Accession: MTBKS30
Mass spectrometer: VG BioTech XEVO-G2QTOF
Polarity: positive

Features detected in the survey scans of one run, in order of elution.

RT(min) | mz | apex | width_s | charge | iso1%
8.12 | 163.033 | 1.1e2 | 4 | - | -
8.12 | 149.932 | 1.4e2 | 2 | - | -
8.12 | 213.184 | 1.2e2 | 5 | - | -
8.13 | 110.020 | 3.0e2 | 3 | - | -
8.13 | 387.191 | 2.2e2 | 3 | - | -
8.13 | 129.130 | 1.7e2 | 4 | - | -
8.13 | 190.953 | 1.3e2 | 2 | - | -
8.13 | 169.973 | 1.4e2 | 2 | - | -
8.13 | 335.196 | 1.2e2 | 5 | - | -
8.14 | 130.051 | 1.4e2 | 1 | - | -
8.14 | 269.212 | 1.6e2 | 2 | - | -
8.14 | 182.983 | 1.3e2 | 8 | - | -
8.15 | 186.957 | 2.3e2 | 2 | - | -
8.15 | 297.246 | 1.8e2 | 4 | - | -
8.15 | 195.991 | 1.4e2 | 3 | - | -
8.15 | 158.967 | 2.1e2 | 1 | - | -
8.15 | 156.992 | 1.7e2 | 8 | - | -
8.15 | 188.960 | 1.6e2 | 1 | - | -
8.16 | 158.003 | 1.5e2 | 4 | - | -
8.16 | 251.197 | 1.6e2 | 3 | - | -
8.17 | 281.253 | 2.2e2 | 1 | - | -
8.17 | 449.117 | 1.7e2 | 4 | - | -
8.17 | 112.519 | 2.5e2 | 8 | - | -
8.18 | 158.961 | 3.8e2 | 3 | - | -
8.18 | 113.018 | 2.3e2 | 3 | - | -
8.18 | 188.955 | 1.4e2 | 2 | - | -
8.18 | 142.124 | 1.7e2 | 2 | - | -
8.18 | 156.988 | 1.3e2 | 2 | - | -
8.19 | 381.077 | 1.2e2 | 2 | - | -
8.19 | 190.958 | 1.3e2 | 5 | - | -
8.19 | 223.993 | 1.8e2 | 3 | - | -
8.19 | 171.149 | 1.1e2 | 4 | - | -
8.20 | 169.978 | 1.7e2 | 3 | - | -
8.20 | 281.256 | 1.4e2 | 4 | - | -
8.23 | 163.039 | 2.9e2 | 6 | - | -
8.23 | 279.228 | 1.4e2 | 3 | - | -
8.23 | 90.505 | 3.2e2 | 6 | - | -
8.23 | 449.101 | 1.5e2 | 4 | - | -
8.23 | 139.993 | 1.5e2 | 3 | - | -
8.23 | 184.983 | 3.1e2 | 3 | - | -
8.23 | 281.245 | 2.9e2 | 3 | - | -
8.23 | 149.928 | 1.2e2 | 3 | - | -
8.23 | 130.049 | 1.2e2 | 3 | - | -
8.24 | 142.120 | 1.6e2 | 4 | - | -
8.24 | 110.009 | 1.1e2 | 2 | - | -
8.24 | 90.507 | 3.4e2 | 6 | - | -
8.24 | 223.987 | 2.6e2 | 2 | - | -
8.25 | 91.503 | 2.7e2 | 2 | - | -
8.25 | 111.521 | 3.5e2 | 2 | - | -
8.25 | 169.976 | 1.6e2 | 2 | - | -
8.25 | 156.985 | 1.2e2 | 2 | - | -
8.26 | 199.173 | 1.4e2 | 6 | - | -
8.26 | 224.163 | 1.3e2 | 5 | - | -
8.26 | 335.201 | 1.2e2 | 2 | - | -
8.26 | 149.931 | 1.7e2 | 3 | - | -
8.27 | 148.059 | 1.5e2 | 2 | - | -
8.27 | 140.994 | 1.7e2 | 2 | - | -
8.27 | 160.100 | 1.6e2 | 2 | - | -
8.27 | 165.981 | 1.1e2 | 2 | - | -
8.27 | 169.978 | 1.8e2 | 4 | - | -
8.27 | 295.234 | 1.2e2 | 4 | - | -
8.28 | 171.152 | 1.4e2 | 1 | - | -
8.28 | 227.205 | 1.4e2 | 3 | - | -
8.28 | 160.095 | 1.2e2 | 2 | - | -
8.28 | 186.981 | 2.5e2 | 2 | - | -
8.29 | 269.209 | 1.5e2 | 1 | - | -
8.29 | 147.932 | 1.5e2 | 2 | - | -
8.29 | 449.116 | 1.3e2 | 5 | - | -
8.29 | 211.169 | 1.6e2 | 4 | - | -
8.30 | 130.049 | 1.9e2 | 4 | - | -
8.30 | 163.147 | 1.7e2 | 2 | - | -
8.30 | 199.169 | 3.4e2 | 1 | - | -
8.30 | 111.116 | 2.2e2 | 3 | - | -
8.30 | 90.502 | 1.9e2 | 2 | - | -
8.30 | 102.033 | 1.6e2 | 3 | - | -
8.31 | 163.035 | 1.7e2 | 5 | - | -
8.31 | 279.223 | 1.4e2 | 2 | - | -
8.31 | 147.930 | 2.7e2 | 1 | - | -
8.31 | 153.128 | 1.4e2 | 4 | - | -
8.31 | 297.248 | 1.2e2 | 3 | - | -
8.32 | 251.201 | 1.9e2 | 3 | - | -
8.32 | 154.991 | 1.2e2 | 4 | - | -
8.32 | 297.239 | 1.1e2 | 2 | - | -
8.32 | 186.957 | 1.4e2 | 3 | - | -
8.33 | 130.967 | 1.2e2 | 5 | - | -
8.33 | 182.963 | 1.2e2 | 6 | - | -
8.33 | 141.980 | 1.2e2 | 3 | - | -
8.33 | 142.126 | 1.2e2 | 3 | - | -
8.34 | 281.253 | 1.9e2 | 2 | - | -
8.34 | 372.325 | 3.8e2 | 3 | - | -
8.35 | 268.264 | 3.4e2 | 4 | - | -
8.36 | 139.983 | 2.2e2 | 4 | - | -
8.36 | 297.243 | 1.7e2 | 3 | - | -
8.39 | 281.247 | 2.8e2 | 4 | - | -
8.40 | 94.045 | 1.3e2 | 3 | - | -
8.40 | 160.098 | 1.4e2 | 4 | - | -
8.40 | 224.166 | 1.4e2 | 2 | - | -
8.41 | 139.991 | 1.9e2 | 1 | - | -
8.41 | 140.995 | 1.5e2 | 6 | - | -
8.41 | 91.505 | 1.2e2 | 2 | - | -
